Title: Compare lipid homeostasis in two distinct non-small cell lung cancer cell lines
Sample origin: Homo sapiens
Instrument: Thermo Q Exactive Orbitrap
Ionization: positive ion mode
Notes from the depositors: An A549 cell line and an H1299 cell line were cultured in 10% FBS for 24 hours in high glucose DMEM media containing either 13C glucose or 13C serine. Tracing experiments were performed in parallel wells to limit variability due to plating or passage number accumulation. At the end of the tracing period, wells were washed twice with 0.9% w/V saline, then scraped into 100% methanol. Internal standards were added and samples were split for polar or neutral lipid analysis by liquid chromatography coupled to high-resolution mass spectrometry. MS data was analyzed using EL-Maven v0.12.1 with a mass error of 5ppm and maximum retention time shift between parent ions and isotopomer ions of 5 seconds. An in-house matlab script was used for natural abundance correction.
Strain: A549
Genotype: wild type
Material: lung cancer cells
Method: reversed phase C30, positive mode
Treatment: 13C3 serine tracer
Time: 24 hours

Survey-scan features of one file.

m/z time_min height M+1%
919.880 19.69 2.3e6 65
578.551 19.70 5.2e5 37
769.717 19.72 1.8e6 55
814.776 19.73 1.7e6 66
749.747 19.75 6.6e5 69
640.586 19.78 6.6e5 -
649.660 19.95 4.4e7 47
694.718 19.95 7.6e6 47
863.658 19.95 1.7e6 55
386.341 19.95 1.3e6 33
691.611 19.95 9.6e5 49
708.734 19.95 7.3e5 56
714.687 19.96 1.4e8 51
669.629 19.96 9.0e7 49
686.655 19.96 3.7e7 49
728.702 19.96 8.9e6 46
700.671 19.96 8.5e6 55
726.685 19.96 3.9e6 60
1338.251 19.96 1.3e6 88
779.714 19.96 5.9e5 39
712.671 19.97 4.7e6 34
742.718 19.97 3.8e6 46
813.683 19.97 2.2e6 49
722.749 19.97 6.1e5 59
756.698 19.99 6.0e5 -
725.396 20.00 1.9e6 37
746.326 20.00 6.6e5 -
939.849 20.09 1.4e7 65
985.910 20.09 5.1e6 37
783.735 20.09 6.6e5 74
828.791 20.09 6.1e5 57
984.910 20.10 5.1e6 -
919.880 20.10 2.6e6 65
740.699 20.12 6.5e5 -
787.668 20.13 1.1e6 50
729.669 20.13 8.6e5 -
965.865 20.16 3.3e6 68
1010.922 20.16 2.2e6 89
945.895 20.18 7.1e5 78
998.922 20.22 2.0e6 80
992.969 20.22 1.5e6 71
989.862 20.22 1.4e6 67
967.880 20.23 7.2e7 68
1012.938 20.23 4.5e7 69
947.911 20.23 1.8e7 62
1026.954 20.23 2.6e6 67
1040.970 20.23 8.8e5 70
1025.937 20.23 4.9e5 -
729.706 20.30 1.1e6 -
593.598 20.32 3.1e6 38
638.656 20.32 1.6e6 42
367.335 20.36 1.1e6 28
729.669 20.36 8.1e5 -
427.393 20.36 5.8e5 37
403.312 20.36 5.3e5 29
982.902 20.48 5.1e5 -
810.681 20.49 1.2e6 65
1288.113 20.49 9.9e5 94
579.534 20.49 5.3e5 44
1266.131 20.50 2.3e7 88
1311.189 20.50 1.1e7 86
1246.163 20.50 4.4e6 82
828.692 20.50 1.5e6 62
850.674 20.50 9.4e5 67
614.571 20.50 5.4e5 49
640.586 20.50 5.2e5 -
1325.203 20.52 7.2e5 102
1283.158 20.52 7.0e5 74
1291.220 20.52 4.9e5 100
650.635 20.56 1.2e6 45
632.625 20.56 8.6e5 42
648.627 20.56 6.2e5 -
649.632 20.56 5.3e5 -
677.692 20.59 3.5e6 46
742.718 20.61 1.1e7 53
756.733 20.61 8.3e5 57
722.749 20.61 6.2e5 52
697.661 20.62 7.3e6 46
740.700 20.62 5.4e5 44
1161.909 20.66 5.9e5 75
1128.315 20.66 5.1e5 108
967.880 20.68 1.1e8 68
1012.938 20.68 5.7e7 70
947.911 20.68 2.2e7 65
1026.954 20.68 3.6e6 74
989.862 20.68 3.5e6 77
998.922 20.68 2.6e6 77
992.969 20.68 2.1e6 68
814.704 20.68 1.4e6 79
1011.917 20.68 1.3e6 -
812.697 20.68 1.1e6 -
813.702 20.68 8.8e5 -
836.685 20.68 8.3e5 45
1025.936 20.68 7.2e5 -
834.679 20.68 5.2e5 72
796.692 20.69 7.1e5 56
610.577 20.69 6.6e5 40
1040.969 20.72 2.0e6 75
753.427 20.72 1.3e6 35
995.911 20.73 3.3e6 73
975.943 20.73 7.9e5 74
624.628 20.81 9.0e5 39
648.628 20.82 5.0e5 52
1202.336 20.88 5.7e5 -
817.706 20.89 1.5e6 -
1203.336 20.89 7.1e5 98
981.901 20.92 5.1e5 -
982.902 20.92 5.1e5 -
818.709 20.93 6.9e5 -
815.699 20.95 1.9e6 55
650.635 20.98 9.5e5 48
647.558 21.11 1.3e6 44
642.602 21.11 1.2e6 38
1277.354 21.11 7.7e5 81
1276.355 21.11 5.7e5 -
448.290 21.12 2.7e6 -
607.565 21.12 1.6e6 44
995.911 21.18 4.9e6 76
1040.969 21.18 3.2e6 65
975.942 21.19 9.7e5 70
770.749 21.19 6.9e5 57
652.651 21.31 6.9e6 43
634.641 21.31 5.3e6 42
650.643 21.31 2.8e6 -
633.637 21.31 2.0e6 -
674.634 21.31 1.1e6 34
1351.374 21.31 7.5e5 100
1350.372 21.31 4.9e5 -
632.634 21.32 2.6e6 -
651.647 21.32 2.5e6 -
781.459 21.36 5.0e5 -
699.598 21.39 5.7e6 45
744.657 21.39 3.0e6 -
1425.392 21.51 6.9e5 93
654.667 21.52 5.4e5 -
853.811 21.58 6.7e5 57
654.640 21.71 1.3e6 46
609.580 21.71 5.6e5 38
726.711 21.81 1.4e6 -
903.885 21.92 8.0e5 57
1548.386 21.92 7.1e5 106
969.916 21.95 1.3e6 36
968.917 21.95 8.9e5 -
662.671 21.95 5.6e5 28
940.884 21.95 5.5e5 82
923.854 21.97 2.0e6 75
1295.194 22.01 1.6e6 87
1230.168 22.01 6.5e5 94
1250.136 22.02 3.7e6 93
1548.387 22.09 1.5e6 107
1593.445 22.11 6.4e5 117
1268.164 22.14 5.0e5 45
1222.104 22.15 1.0e6 87
747.680 22.27 4.0e7 -
406.280 22.27 5.3e6 23
1295.195 22.34 1.4e6 94
1230.169 22.34 6.0e5 99
1250.137 22.35 3.1e6 88
880.656 22.44 5.4e5 -
931.916 22.47 3.0e6 64
951.885 22.50 1.0e7 67
996.943 22.50 7.6e6 76
968.913 22.50 2.8e6 87
894.755 22.51 6.2e5 69
1010.962 22.51 5.9e5 97
982.928 22.51 5.3e5 -
868.739 22.53 5.0e5 75
922.785 22.53 5.0e5 52
896.768 22.54 6.5e5 57
704.657 22.58 9.1e5 -
1250.136 22.65 5.5e6 95
1295.194 22.67 2.6e6 103
1230.167 22.67 9.7e5 80
1016.804 22.90 8.4e5 66
821.742 22.90 6.3e5 -
1044.835 22.90 5.4e5 101
1018.817 22.91 7.0e5 63
823.757 22.91 6.2e5 -
820.739 22.94 1.0e6 -
768.707 22.94 9.1e5 46
796.739 22.94 8.6e5 44
848.770 22.96 8.6e5 52
794.723 22.97 1.2e6 47
822.753 22.97 9.7e5 -
846.755 23.00 6.1e5 -
968.809 23.07 6.4e5 -
942.788 23.09 1.4e6 61
970.817 23.09 8.9e5 62
979.916 23.09 7.9e5 59
948.801 23.10 1.0e6 68
950.816 23.11 1.7e6 83
922.786 23.13 3.1e6 75
916.773 23.13 9.5e5 68
969.809 23.14 4.9e5 -
728.661 23.17 7.5e6 -
700.629 23.17 5.7e6 -
896.770 23.17 2.0e6 57
924.799 23.17 1.6e6 56
808.739 23.29 6.5e5 51
1064.838 23.29 5.9e5 -
898.786 23.43 8.0e5 66
848.770 23.50 3.7e6 59
978.847 23.50 5.7e5 63
850.784 23.51 3.5e6 49
950.817 23.51 1.4e6 65
822.754 23.54 4.8e6 62
876.801 23.56 2.4e6 61
924.802 23.56 1.4e6 69
903.820 23.56 6.0e5 51
946.739 23.56 4.9e5 59
824.767 23.57 2.3e6 53
874.786 23.57 1.7e6 69
645.629 23.57 6.6e5 49
1046.849 23.57 5.0e5 71
796.739 23.59 3.0e6 54
902.817 23.60 1.1e6 -
898.787 23.60 5.0e5 -
1024.867 23.63 6.4e5 80
996.835 23.64 1.4e6 71
970.820 23.69 3.9e6 62
998.849 23.69 2.2e6 60
944.804 23.73 2.7e6 64
978.849 23.77 8.4e5 69
950.817 23.79 1.7e6 69
746.676 23.80 7.9e7 -
927.819 23.80 9.7e5 -
862.785 23.81 7.9e5 70
952.831 23.83 1.4e6 56
890.816 23.83 4.9e5 59
749.686 23.84 2.3e6 -
924.801 23.84 1.9e6 74
928.830 23.84 5.8e5 -
836.770 23.86 9.7e5 72
900.801 23.87 9.9e5 62
864.800 23.87 6.9e5 52
810.754 23.91 7.4e5 66
838.784 23.94 6.2e5 55
836.668 23.97 5.6e5 57
808.636 23.99 1.2e6 74
540.332 24.00 1.9e6 -
763.674 24.06 8.4e5 -
930.848 24.09 1.3e6 65
902.817 24.11 2.3e6 62
881.757 24.11 6.5e5 -
900.801 24.11 6.2e5 70
904.832 24.13 5.3e6 59
876.801 24.14 9.1e6 62
850.786 24.20 1.6e7 59
878.815 24.20 7.5e6 56
855.741 24.20 8.8e5 50
852.797 24.24 5.2e6 51
952.833 24.24 9.8e5 64
871.716 24.24 5.7e5 -
647.644 24.24 5.6e5 -
824.770 24.26 7.8e6 55
784.637 24.26 1.3e6 47
812.668 24.26 5.9e5 59
1024.867 24.26 5.2e5 78
998.852 24.34 2.1e6 84
1026.880 24.34 1.0e6 64
776.716 24.34 5.5e5 -
928.832 24.37 6.8e5 79
1001.865 24.41 8.4e5 98
972.836 24.43 2.6e6 60
838.786 24.43 5.2e5 69
714.619 24.44 7.5e5 -
890.817 24.47 8.2e5 64
954.848 24.53 7.5e5 56
436.342 24.54 8.0e5 -
864.801 24.56 1.5e6 60
928.833 24.56 8.8e5 71
892.832 24.56 7.4e5 -
734.621 24.57 1.6e6 46
981.861 24.57 6.4e5 76
369.351 24.59 1.4e6 -
838.785 24.61 6.5e5 56
866.813 24.61 5.3e5 54
1532.394 24.61 5.2e5 75
541.335 24.63 8.2e5 -
1234.142 24.67 6.6e5 114
788.667 24.71 5.4e5 77
760.636 24.73 8.9e5 62
930.850 24.77 1.0e6 62
932.864 24.83 2.7e6 60
904.833 24.86 5.5e6 71
748.683 24.87 1.1e7 -
762.670 24.87 1.8e6 -
389.064 24.87 1.3e6 -
466.259 24.87 8.1e5 -
883.772 24.88 6.5e5 54
878.817 24.90 1.4e7 61
906.847 24.90 5.8e6 65
920.862 24.90 5.1e5 70
892.832 24.93 6.8e5 56
880.829 24.97 4.5e6 56
852.801 24.98 8.5e6 62
1026.880 25.03 5.7e5 62
1000.868 25.11 8.2e5 76
892.832 25.28 7.1e5 -
866.816 25.36 5.7e5 51
790.684 25.37 2.7e6 54
767.607 25.37 6.5e5 58
762.650 25.38 7.1e6 56
369.351 25.38 4.4e6 31
506.347 25.38 1.1e6 -
645.629 25.40 5.3e5 -
895.648 25.44 1.5e6 -
960.895 25.53 7.1e5 88
932.864 25.54 1.7e6 68
906.848 25.64 4.7e6 58
934.879 25.64 1.7e6 68
645.628 25.64 5.6e5 -
880.833 25.73 4.6e6 69
908.862 25.73 2.0e6 72
680.639 25.81 4.9e5 -
432.274 26.05 5.0e5 -
574.316 26.10 1.0e6 -
987.917 26.14 4.9e5 -
369.351 26.24 3.2e6 29
388.378 26.24 5.9e5 -
960.895 26.25 1.5e6 78
988.925 26.25 5.7e5 61
416.373 26.27 9.0e5 -
727.715 26.27 5.9e5 -
464.373 26.28 3.2e6 37
371.054 26.28 2.8e6 17
565.083 26.28 6.9e5 -
935.883 26.35 9.6e5 -
762.670 26.41 1.6e6 -
934.880 26.41 1.4e6 -
725.608 26.44 7.5e5 -
369.351 26.48 3.1e6 24
908.864 26.48 1.9e6 73
936.891 26.48 6.6e5 65
498.471 26.84 4.9e5 -
1014.947 26.92 6.4e5 71
726.709 26.96 1.0e6 -
988.927 26.99 1.3e6 75
962.911 27.22 1.4e6 -
666.600 27.28 2.3e6 -
969.886 27.28 1.9e6 -
709.681 27.28 1.4e6 -
664.644 27.28 1.1e6 -
645.629 27.28 9.2e5 -
936.896 27.33 8.4e5 73
645.631 27.68 7.0e5 -
763.674 27.69 9.6e5 -
1268.138 27.85 5.7e5 -
987.888 27.85 5.0e5 -
1016.960 27.92 5.6e5 80
734.667 27.99 6.4e5 -
990.943 28.02 1.8e6 75
1027.913 28.02 5.1e5 -
339.345 28.03 6.6e5 -
697.644 28.10 1.2e6 -
647.643 28.19 6.9e5 -
890.890 28.27 7.6e5 62
279.093 28.59 5.6e5 -
372.058 28.60 5.1e5 -
1018.973 28.76 6.2e5 56
547.288 28.81 5.1e5 -
259.154 28.83 1.0e6 -
386.342 28.83 5.3e5 29
992.959 28.93 5.7e5 54
647.644 29.04 7.4e5 51
703.625 29.06 3.3e7 -
984.878 29.06 2.1e7 -
687.631 29.06 1.9e7 -
683.656 29.06 1.3e7 -
717.614 29.06 6.4e6 -
732.661 29.06 5.4e6 54
761.696 29.06 5.4e6 -
968.883 29.06 5.3e6 -
403.232 29.06 2.4e6 -
663.640 29.06 2.3e6 -
420.319 29.06 1.8e6 -
875.680 29.06 1.2e6 -
939.849 29.06 1.1e6 -
896.651 29.06 1.0e6 -
438.227 29.06 8.4e5 32
449.294 29.06 7.5e5 -
700.637 29.06 7.2e5 -
715.660 29.08 8.0e5 -
420.296 29.11 7.9e5 -
645.628 29.13 6.3e5 -
497.468 29.16 1.2e6 -
699.640 29.17 9.6e5 -
362.225 29.17 7.8e5 -
940.851 29.40 7.1e5 -
639.581 29.71 1.4e6 -
513.304 29.74 7.9e5 21
225.196 29.74 6.2e5 -
760.694 29.77 9.9e6 -
325.310 29.77 8.6e5 -
1043.952 29.77 7.4e5 -
478.388 29.77 5.4e5 -
640.585 29.78 7.8e5 -
710.685 29.90 6.3e5 32
702.645 29.91 4.8e6 -
719.622 30.34 8.5e5 -
